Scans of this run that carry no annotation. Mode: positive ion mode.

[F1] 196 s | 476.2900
99.0251 [54] / 111.0836 [46] / 113.0896 [54] / 115.1002 [30] / 123.0552 [99] / 125.1136 [28] / 137.1039 [24] / 139.1101 [40] / 157.1353 [56] / 169.0630 [39] / 171.0460 [30] / 180.9531 [49] / 215.1579 [33] / 227.0837 [38] / 232.2045 [31] / 257.1964 [29] / 303.2422 [29] / 346.2088 [128] / 399.1768 [77] / 401.2836 [46] / 413.3690 [46] / 416.2479 [48] / 418.4598 [24] / 431.3265 [35] / 441.2721 [206] / 457.4421 [95] / 458.4918 [236] / 459.2555 [999]

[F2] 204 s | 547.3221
227.1108 [173] / 245.1345 [65] / 273.2267 [62] / 315.0115 [58] / 329.2261 [79] / 343.1663 [65] / 345.2739 [56] / 357.2981 [87] / 415.2613 [70] / 417.2492 [403] / 418.2408 [57] / 427.2446 [58] / 447.3457 [69] / 449.1112 [107] / 457.2431 [56] / 459.1823 [154] / 485.3752 [63] / 487.3616 [193] / 489.4670 [101] / 501.4014 [79] / 503.2748 [102] / 511.2726 [92] / 512.3599 [233] / 515.3494 [133] / 528.7065 [243] / 529.3647 [999] / 530.2834 [830] / 538.9683 [59]

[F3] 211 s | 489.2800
123.0555 [74] / 227.0706 [69] / 283.1451 [76] / 285.1691 [71] / 297.2470 [74] / 357.0874 [72] / 359.2206 [180] / 367.3260 [129] / 369.2267 [90] / 385.2379 [75] / 389.3384 [90] / 391.0586 [102] / 401.3706 [150] / 412.3630 [96] / 415.2676 [77] / 426.3757 [80] / 429.3197 [186] / 431.2915 [125] / 443.4158 [112] / 445.3243 [78] / 453.2571 [198] / 454.2370 [197] / 470.8355 [273] / 471.4545 [951] / 472.3080 [515] / 477.9530 [133] / 480.7846 [480] / 489.2855 [999]

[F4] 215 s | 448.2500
97.0870 [154] / 98.9968 [194] / 109.0956 [127] / 111.1006 [115] / 113.0209 [182] / 114.9863 [200] / 123.0617 [164] / 125.1339 [116] / 141.1121 [104] / 155.1913 [87] / 157.0499 [164] / 169.1550 [313] / 171.1358 [77] / 187.1770 [80] / 204.1019 [85] / 289.1156 [71] / 300.9344 [93] / 318.2567 [434] / 371.2437 [161] / 381.3033 [78] / 385.1431 [160] / 388.2594 [90] / 397.1798 [99] / 402.3584 [75] / 403.2489 [121] / 413.2688 [402] / 430.5154 [546] / 431.2452 [999]

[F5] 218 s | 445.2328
99.0441 [32] / 109.1013 [49] / 117.0157 [23] / 121.1007 [58] / 122.8531 [25] / 123.0413 [45] / 123.1160 [21] / 123.9301 [21] / 157.8183 [24] / 159.1164 [36] / 181.0847 [41] / 232.2435 [25] / 237.1470 [26] / 253.1950 [309] / 266.3104 [21] / 271.1029 [27] / 271.2053 [999] / 300.8125 [24] / 341.0206 [47] / 359.0355 [33] / 369.0839 [23] / 379.4504 [24] / 427.2910 [55]

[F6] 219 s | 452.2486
99.1027 [207] / 101.1066 [88] / 113.1015 [254] / 115.1346 [83] / 123.1182 [152] / 141.1717 [63] / 157.1089 [144] / 248.1908 [75] / 279.1876 [80] / 334.3697 [63] / 338.2613 [73] / 364.3995 [87] / 387.3755 [129] / 388.2768 [457] / 389.2495 [84] / 391.3560 [76] / 392.1859 [206] / 393.2479 [85] / 395.2317 [235] / 396.1642 [665] / 407.3329 [93] / 415.4503 [72] / 416.3812 [122] / 417.2180 [141] / 418.3880 [97] / 433.3911 [492] / 434.3342 [999] / 435.3032 [434]

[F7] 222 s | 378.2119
85.0625 [155] / 95.0948 [130] / 97.0361 [522] / 99.1329 [650] / 109.0804 [106] / 115.0654 [522] / 123.1560 [374] / 137.1534 [207] / 139.1520 [116] / 141.1271 [212] / 142.1464 [135] / 155.1693 [156] / 157.0510 [459] / 159.1213 [129] / 171.1427 [192] / 199.2526 [95] / 203.1165 [126] / 231.2198 [89] / 248.1612 [317] / 271.2488 [114] / 289.3210 [92] / 316.2193 [121] / 318.2668 [153] / 333.2264 [101] / 343.1436 [95] / 359.3601 [243] / 360.2556 [839] / 361.2673 [999]

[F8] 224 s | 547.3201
123.0405 [46] / 303.2191 [40] / 335.1784 [42] / 341.1813 [45] / 343.2582 [49] / 345.2795 [45] / 347.2214 [54] / 359.2967 [43] / 387.2697 [46] / 417.2094 [435] / 418.2428 [77] / 433.0511 [40] / 443.2939 [48] / 448.9166 [51] / 458.7479 [60] / 459.3584 [67] / 470.3734 [43] / 471.3783 [54] / 487.2349 [155] / 489.1752 [159] / 502.5396 [69] / 503.4608 [76] / 511.2427 [66] / 512.3263 [104] / 515.3590 [63] / 528.6511 [214] / 529.3848 [999] / 530.3264 [571]

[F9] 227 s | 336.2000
97.1212 [100] / 99.0938 [124] / 109.1165 [54] / 111.0738 [47] / 115.1331 [48] / 119.0575 [32] / 123.0502 [103] / 157.1566 [78] / 164.1809 [36] / 189.1789 [58] / 192.2071 [35] / 207.1729 [34] / 222.1942 [73] / 247.0096 [46] / 248.2058 [98] / 259.2065 [32] / 269.1265 [38] / 276.2970 [66] / 278.1680 [166] / 282.2646 [30] / 285.3220 [60] / 290.2408 [88] / 291.1846 [30] / 294.1766 [51] / 300.1372 [116] / 301.2044 [66] / 318.2203 [999] / 319.2226 [317]

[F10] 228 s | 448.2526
97.0526 [176] / 99.1151 [161] / 109.0480 [110] / 111.0500 [110] / 113.0157 [122] / 115.1081 [163] / 123.0892 [166] / 125.0856 [78] / 139.0693 [69] / 141.0750 [116] / 155.1128 [61] / 157.0821 [178] / 169.0745 [285] / 187.1691 [112] / 204.1195 [116] / 273.2982 [65] / 301.2155 [74] / 318.2123 [439] / 371.2041 [131] / 381.3638 [67] / 385.3155 [76] / 392.1866 [100] / 402.4082 [61] / 403.3054 [115] / 413.2846 [276] / 429.3322 [239] / 430.3364 [460] / 431.2117 [999]

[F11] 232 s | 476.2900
99.1207 [29] / 109.0884 [24] / 111.1107 [34] / 113.0882 [62] / 123.0672 [87] / 137.0586 [34] / 139.1687 [30] / 141.0975 [23] / 153.0641 [21] / 157.1062 [59] / 169.0897 [31] / 181.0819 [31] / 215.1517 [30] / 303.1880 [22] / 346.2376 [68] / 369.2962 [21] / 399.1530 [105] / 401.1870 [27] / 412.9604 [50] / 416.3108 [53] / 423.3513 [34] / 425.2371 [21] / 431.3764 [37] / 440.4786 [39] / 441.2863 [201] / 457.4527 [88] / 458.5352 [251] / 459.2959 [999]

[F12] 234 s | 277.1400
57.0842 [47] / 123.1187 [23] / 149.0200 [849] / 165.1216 [107] / 179.2104 [28] / 203.0598 [999] / 205.0270 [428] / 207.1503 [23] / 217.2166 [24] / 219.0843 [38] / 221.0942 [95] / 231.1977 [30] / 235.1505 [30] / 241.1356 [40] / 259.1455 [194] / 260.2099 [54]

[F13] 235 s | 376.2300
97.0849 [109] / 99.0411 [393] / 101.1020 [56] / 109.1136 [59] / 111.0938 [69] / 113.0913 [99] / 123.0905 [97] / 125.0979 [72] / 127.0790 [44] / 141.0899 [55] / 153.1022 [46] / 155.1130 [38] / 157.0628 [581] / 167.1725 [38] / 169.0736 [90] / 171.2176 [44] / 183.1511 [40] / 246.2252 [54] / 299.2612 [78] / 301.3504 [39] / 313.2029 [55] / 316.3688 [61] / 321.1470 [35] / 331.2184 [53] / 341.1650 [451] / 357.3521 [41] / 358.3112 [228] / 359.1985 [999]

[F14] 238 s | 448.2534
97.0655 [109] / 109.1380 [109] / 111.1230 [89] / 113.0528 [145] / 115.0835 [178] / 123.1492 [144] / 124.9912 [67] / 141.1764 [105] / 155.1425 [62] / 157.1505 [145] / 169.0891 [302] / 204.1969 [84] / 229.1720 [66] / 273.3258 [140] / 274.2836 [134] / 301.2065 [87] / 318.3162 [395] / 371.2313 [129] / 381.3445 [61] / 385.3444 [92] / 392.2520 [232] / 397.4891 [63] / 403.3018 [89] / 412.4557 [66] / 413.3530 [275] / 429.4373 [207] / 430.3734 [441] / 431.2749 [999]

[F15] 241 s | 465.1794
331.1667 [38] / 377.1202 [36] / 387.2159 [640] / 408.3669 [20] / 409.1817 [416] / 433.1823 [999] / 447.3535 [79]

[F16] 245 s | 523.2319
123.0981 [98] / 237.1779 [127] / 295.2176 [102] / 305.1622 [75] / 309.2211 [95] / 321.1984 [73] / 323.2415 [101] / 335.3669 [80] / 337.2177 [105] / 349.1495 [75] / 351.2102 [106] / 365.2386 [104] / 379.1707 [81] / 393.2315 [235] / 409.3430 [119] / 423.2313 [120] / 435.3290 [209] / 447.3943 [97] / 449.2464 [90] / 461.4257 [112] / 463.3169 [443] / 465.1598 [999] / 477.4184 [105] / 479.2313 [91] / 487.3369 [77] / 504.3597 [272] / 505.3441 [942] / 506.3123 [122]

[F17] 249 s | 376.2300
97.0390 [144] / 99.0179 [435] / 101.0575 [51] / 109.0669 [109] / 113.0751 [118] / 115.0950 [105] / 123.1294 [73] / 125.1201 [75] / 132.1201 [232] / 133.1651 [105] / 139.1525 [46] / 141.1049 [77] / 147.1255 [48] / 157.0699 [529] / 169.0359 [90] / 183.1665 [45] / 213.1745 [48] / 241.1979 [55] / 246.1930 [73] / 299.1349 [63] / 301.2245 [47] / 313.1548 [50] / 316.2245 [60] / 321.0077 [218] / 325.2140 [47] / 341.0896 [446] / 357.4253 [94] / 359.1714 [999]

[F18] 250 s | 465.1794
331.1683 [36] / 377.1654 [25] / 387.2305 [651] / 409.1149 [580] / 433.1813 [999] / 433.7905 [35] / 447.3149 [32]

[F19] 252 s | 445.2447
113.1154 [54] / 123.1329 [87] / 197.1621 [65] / 227.1079 [60] / 237.0933 [58] / 255.2210 [68] / 265.1386 [62] / 271.2456 [65] / 313.2452 [75] / 315.1269 [84] / 327.2733 [55] / 341.1253 [83] / 357.2292 [142] / 369.2463 [59] / 381.1758 [57] / 385.1949 [226] / 386.2697 [54] / 387.3561 [161] / 389.2940 [57] / 399.3634 [182] / 401.2824 [72] / 409.3383 [154] / 410.3177 [147] / 426.4885 [174] / 427.3075 [999] / 428.3423 [707] / 429.1131 [718] / 436.7595 [220]

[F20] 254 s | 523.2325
237.1496 [55] / 249.2893 [48] / 277.1041 [47] / 279.2083 [94] / 293.2534 [52] / 309.2173 [79] / 321.1649 [62] / 337.2549 [78] / 351.2692 [85] / 365.1984 [62] / 385.4674 [70] / 391.2263 [64] / 392.6877 [60] / 393.3779 [173] / 407.3375 [44] / 409.3098 [114] / 419.3620 [53] / 423.3724 [81] / 425.0911 [49] / 435.3319 [96] / 447.3976 [72] / 449.2357 [70] / 463.2441 [185] / 464.4356 [72] / 465.2919 [999] / 487.4822 [97] / 504.5076 [160] / 505.4899 [426]

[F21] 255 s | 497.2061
197.0688 [135] / 301.1594 [30] / 401.2803 [415] / 409.1887 [30] / 419.2735 [999] / 419.9313 [24] / 439.2676 [28] / 440.2019 [85] / 441.1891 [64] / 447.2134 [229] / 465.2202 [556] / 479.2422 [303]

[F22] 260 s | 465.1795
331.1672 [37] / 377.1051 [26] / 387.2319 [644] / 409.1403 [550] / 433.1937 [999]

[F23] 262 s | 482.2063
123.0782 [26] / 237.1690 [26] / 251.1484 [25] / 265.2458 [21] / 294.2353 [23] / 295.2197 [26] / 351.2038 [26] / 352.2297 [21] / 367.1470 [30] / 393.2283 [23] / 394.2863 [24] / 419.3368 [24] / 421.2950 [52] / 422.1980 [52] / 423.2161 [24] / 424.2743 [30] / 447.3454 [28] / 463.3502 [114] / 464.4906 [262] / 465.2096 [999]

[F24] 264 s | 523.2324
249.1180 [36] / 279.2238 [53] / 296.9589 [28] / 309.2310 [40] / 335.1748 [42] / 337.3400 [46] / 339.2474 [27] / 351.3386 [24] / 365.2833 [26] / 367.2741 [31] / 393.2138 [52] / 407.3047 [37] / 409.3957 [43] / 421.2524 [29] / 449.2791 [21] / 463.2675 [115] / 465.2151 [999] / 488.2488 [28] / 504.6168 [43] / 505.3547 [191] / 506.4151 [27]

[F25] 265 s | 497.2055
197.0806 [136] / 301.1935 [25] / 370.2598 [20] / 401.2640 [408] / 409.1790 [23] / 419.2693 [999] / 419.9123 [25] / 439.1853 [39] / 440.2065 [142] / 441.1984 [76] / 447.2275 [214] / 465.2304 [575] / 479.2455 [285]

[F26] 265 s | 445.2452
179.1948 [72] / 183.1138 [60] / 239.0551 [89] / 255.1564 [61] / 271.1666 [60] / 313.1320 [51] / 325.1825 [54] / 329.3127 [69] / 340.9921 [51] / 345.2060 [50] / 347.2852 [50] / 357.1687 [72] / 370.3473 [50] / 381.3506 [66] / 383.4190 [69] / 385.2115 [185] / 387.3165 [109] / 399.4109 [134] / 400.2772 [65] / 401.3300 [67] / 409.3001 [251] / 410.2087 [179] / 417.3849 [114] / 426.3873 [163] / 427.3413 [999] / 428.3575 [658] / 429.1344 [654] / 436.8257 [227]

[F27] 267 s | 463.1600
275.0079 [143] / 351.0391 [207] / 407.1014 [999] / 463.1637 [288]

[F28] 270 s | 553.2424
193.0716 [27] / 267.1372 [22] / 295.1455 [23] / 307.2067 [25] / 309.1427 [40] / 323.1978 [22] / 325.1862 [22] / 365.2781 [27] / 367.2390 [31] / 379.2043 [24] / 381.2036 [27] / 421.3155 [21] / 423.3110 [69] / 439.2814 [26] / 465.1561 [183] / 466.1576 [120] / 492.7192 [43] / 493.5506 [47] / 495.1748 [999] / 509.4434 [33] / 517.1727 [35] / 534.3572 [50] / 535.3326 [125] / 536.3702 [21] / 544.1353 [70]

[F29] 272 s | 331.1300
83.0609 [89] / 101.0913 [48] / 175.0475 [675] / 181.0901 [59] / 227.0337 [88] / 231.0923 [394] / 271.2509 [21] / 275.0957 [999] / 313.1872 [97]

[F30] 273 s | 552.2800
123.0371 [55] / 157.1478 [63] / 183.1338 [40] / 243.0783 [32] / 251.3118 [32] / 281.0485 [33] / 283.1124 [40] / 364.2029 [34] / 379.3225 [36] / 392.4253 [37] / 395.2751 [30] / 421.4315 [53] / 422.3538 [65] / 437.4015 [47] / 451.2879 [36] / 465.1995 [999] / 478.2998 [35] / 489.3720 [37] / 491.3497 [52] / 492.7948 [62] / 494.3252 [38] / 505.3161 [42] / 507.4088 [40] / 517.1980 [142] / 533.3288 [138] / 534.3674 [217] / 535.3329 [260] / 543.5638 [46]

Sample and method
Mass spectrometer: LTQ Velos ETD
Method: LC-MS/MS lipidomics positive mode
Run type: pooled QC
Data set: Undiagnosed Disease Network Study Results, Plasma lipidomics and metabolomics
